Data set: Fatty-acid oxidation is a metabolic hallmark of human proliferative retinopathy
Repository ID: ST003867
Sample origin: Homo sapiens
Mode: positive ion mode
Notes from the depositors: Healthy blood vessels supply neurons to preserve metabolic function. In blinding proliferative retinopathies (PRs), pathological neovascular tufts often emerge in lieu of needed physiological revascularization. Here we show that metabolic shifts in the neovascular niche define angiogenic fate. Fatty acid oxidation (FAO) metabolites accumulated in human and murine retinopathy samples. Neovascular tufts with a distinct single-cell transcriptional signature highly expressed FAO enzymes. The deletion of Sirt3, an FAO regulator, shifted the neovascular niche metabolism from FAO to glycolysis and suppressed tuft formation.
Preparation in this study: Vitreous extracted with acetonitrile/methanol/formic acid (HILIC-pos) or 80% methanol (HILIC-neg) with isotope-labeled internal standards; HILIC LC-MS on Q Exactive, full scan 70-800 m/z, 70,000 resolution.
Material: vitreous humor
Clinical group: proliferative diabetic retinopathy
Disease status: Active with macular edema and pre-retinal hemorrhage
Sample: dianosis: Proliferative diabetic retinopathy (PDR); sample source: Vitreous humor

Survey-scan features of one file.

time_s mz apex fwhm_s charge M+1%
123 350.217 2.6e5 2 - -
123 143.107 2.6e5 3 - -
123 263.237 2.5e5 2 - -
123 221.190 2.5e5 3 - -
123 105.070 2.5e5 3 - -
123 361.139 2.4e5 2 - -
123 179.064 2.4e5 3 - -
123 482.228 2.4e5 2 - -
123 309.206 2.3e5 3 - -
123 266.211 2.3e5 3 - -
123 464.182 2.2e5 4 - -
123 111.117 2.2e5 5 - -
123 182.081 2.2e5 3 - -
123 173.117 2.2e5 4 - -
123 267.123 2.1e5 4 - -
123 331.129 2.1e5 3 - -
123 217.159 2.1e5 4 - -
123 277.180 2.1e5 2 - -
123 189.127 2.0e5 5 - -
123 186.185 2.0e5 4 - -
123 293.211 2.0e5 3 - -
123 138.091 2.0e5 4 - -
123 233.153 2.0e5 4 - -
123 353.195 1.9e5 3 - -
123 228.588 1.9e5 2 - -
123 210.149 1.9e5 3 - -
123 337.201 1.9e5 2 - -
123 85.028 1.9e5 8 - -
123 259.118 1.8e5 4 - -
123 418.176 1.6e5 4 - -
123 291.195 1.6e5 3 - -
123 71.049 1.6e5 4 - -
123 307.190 1.5e5 4 - -
123 147.080 1.5e5 9 - -
123 311.149 1.5e5 12 - -
123 475.171 1.5e5 2 - -
123 233.117 1.4e5 3 - -
123 231.122 1.4e5 3 - -
123 355.211 1.4e5 3 - -
124 198.149 1.2e6 3 - -
124 227.212 8.9e5 3 - -
124 540.447 7.8e5 3 1 32
124 584.473 7.7e5 3 1 27
124 614.484 5.6e5 3 - -
124 227.164 5.3e5 3 - -
124 628.499 4.4e5 3 - -
124 76.039 4.1e5 4 - -
124 185.030 4.0e5 3 - -
124 245.138 3.9e5 4 - -
124 216.196 3.6e5 3 - -
124 165.164 3.3e5 3 - -
124 184.133 3.2e5 2 - -
124 556.442 2.8e5 3 - -
124 283.175 2.7e5 10 - -
124 116.071 2.6e5 2 - -
124 528.234 2.3e5 2 - -
124 116.107 1.9e5 5 - -
124 152.071 1.3e5 10 - -
124 207.159 5.0e5 10 - -
124 192.050 1.3e5 4 - -
124 174.040 1.3e5 6 - -
125 550.628 2.7e5 5 - -
125 217.089 1.3e5 6 - -
125 77.039 1.1e5 4 - -
125 125.986 1.0e5 3 - -
125 142.004 1.0e5 5 - -
125 206.066 5.1e5 6 1 8
125 300.202 1.9e5 10 - -
125 139.050 1.4e5 15 - -
125 644.494 9.2e4 4 - -
125 165.076 8.4e4 5 - -
125 702.536 8.2e4 5 - -
125 200.043 7.5e4 4 - -
126 104.107 1.9e5 6 - -
126 188.055 1.7e5 6 - -
126 184.046 1.1e5 6 - -
126 146.045 9.5e4 6 - -
126 522.597 6.0e4 5 - -
126 229.155 5.8e4 7 - -
126 230.140 4.0e5 9 - -
126 262.180 2.8e5 6 - -
126 250.056 9.9e4 7 - -
126 355.709 6.5e4 5 - -
127 80.948 3.0e5 8 - -
127 174.051 1.9e5 10 - -
127 344.228 1.4e5 9 - -
127 216.096 1.3e5 5 - -
127 235.119 6.8e4 7 - -
127 231.878 6.5e4 9 - -
127 283.050 5.7e4 7 - -
128 141.041 2.3e5 6 - -
128 229.082 2.2e5 7 - -
128 130.159 2.1e5 10 - -
128 157.044 2.0e5 7 - -
128 444.057 1.6e5 8 - -
128 204.123 1.4e5 9 - -
128 229.881 1.2e5 8 - -
128 113.034 1.1e5 8 - -
128 139.042 1.1e5 13 - -
128 177.055 7.2e4 15 - -
128 462.146 6.5e4 13 - -
128 166.097 6.0e4 12 - -
128 189.064 5.9e4 6 - -
128 144.102 5.5e5 8 - -
128 446.054 1.7e5 8 - -
128 145.061 1.5e5 6 - -
128 162.112 1.1e5 8 - -
128 448.051 1.0e5 6 - -
128 332.331 1.0e5 6 - -
128 713.066 9.1e4 5 - -
128 217.057 7.5e4 7 - -
128 234.134 7.1e4 44 - -
128 442.059 6.5e4 5 - -
129 340.047 2.6e5 9 - -
129 274.078 1.7e5 11 - -
129 179.040 1.3e5 6 - -
129 182.020 1.3e5 7 - -
129 285.047 1.0e5 6 - -
129 342.044 8.8e4 7 - -
129 391.053 7.1e4 7 - -
129 287.044 6.0e4 5 - -
129 338.050 3.6e5 7 - -
129 177.043 1.3e5 8 - -
129 259.189 1.0e5 10 - -
129 499.057 7.7e4 6 - -
130 393.050 6.6e4 7 - -
130 153.058 1.0e5 23 - -
131 123.092 7.3e5 155 1 7
131 164.084 1.2e5 13 - -
131 307.096 1.9e5 9 - -
132 347.954 8.3e4 11 - -
132 341.305 6.4e4 18 - -
135 369.351 1.0e6 17 1 27
139 247.118 1.1e5 9 - -
139 185.117 7.9e4 5 - -
140 145.086 6.0e4 12 - -
140 112.896 5.8e4 12 - -
140 264.144 2.4e5 11 1 13
140 292.139 9.4e4 12 - -
140 453.167 8.6e4 22 - -
142 172.115 8.8e4 93 - -
143 85.076 1.1e6 2 - -
143 74.060 7.3e5 5 - -
143 81.045 3.9e5 2 - -
143 76.039 1.8e5 2 - -
143 99.055 1.5e5 4 - -
143 101.071 1.4e5 5 - -
143 101.035 1.3e5 2 - -
143 97.076 1.2e5 5 - -
143 112.018 7.7e4 7 - -
144 123.080 4.1e5 5 - -
144 214.084 1.1e5 13 - -
144 71.060 8.3e4 15 - -
144 338.342 6.4e5 5 1 24
144 531.408 1.1e5 14 1 29
145 111.020 2.4e5 5 - -
145 113.071 1.5e5 5 - -
145 84.064 1.0e5 10 - -
145 371.124 8.0e4 3 - -
145 126.066 7.9e4 4 - -
145 245.138 7.1e4 5 - -
145 158.154 1.1e6 5 1 7
145 110.071 3.0e5 5 - -
145 122.071 1.1e5 6 - -
145 163.098 9.4e4 4 - -
145 168.077 9.2e4 10 - -
145 140.082 9.2e4 4 - -
146 200.201 9.1e5 2 1 14
146 583.255 4.7e5 3 1 41
146 394.353 6.9e4 2 - -
146 259.202 6.7e4 3 - -
146 231.122 6.6e4 2 - -
146 301.118 9.3e5 9 1 17
146 95.085 9.1e5 3 - -
146 254.211 8.7e5 3 1 13
146 250.178 7.8e5 3 1 11
146 123.080 7.6e5 4 1 15
146 315.134 7.1e5 3 1 15
146 183.078 5.5e5 2 - -
146 336.326 5.0e5 3 1 20
146 119.085 4.7e5 4 - -
146 172.169 4.6e5 2 - -
146 232.190 4.4e5 3 - -
146 258.206 3.8e5 3 - -
146 137.096 3.8e5 16 - -
146 475.297 3.8e5 3 1 25
146 240.196 3.7e5 3 - -
146 272.222 3.5e5 3 - -
146 81.070 3.5e5 3 - -
146 280.263 3.3e5 2 - -
146 135.117 3.3e5 3 - -
146 149.132 3.1e5 3 - -
146 97.101 3.1e5 3 - -
146 268.227 3.1e5 2 - -
146 298.274 3.1e5 2 - -
146 123.117 3.0e5 4 - -
146 185.031 2.9e5 12 - -
146 83.085 2.6e5 3 - -
146 352.321 2.5e5 3 1 26
146 239.200 2.3e5 3 - -
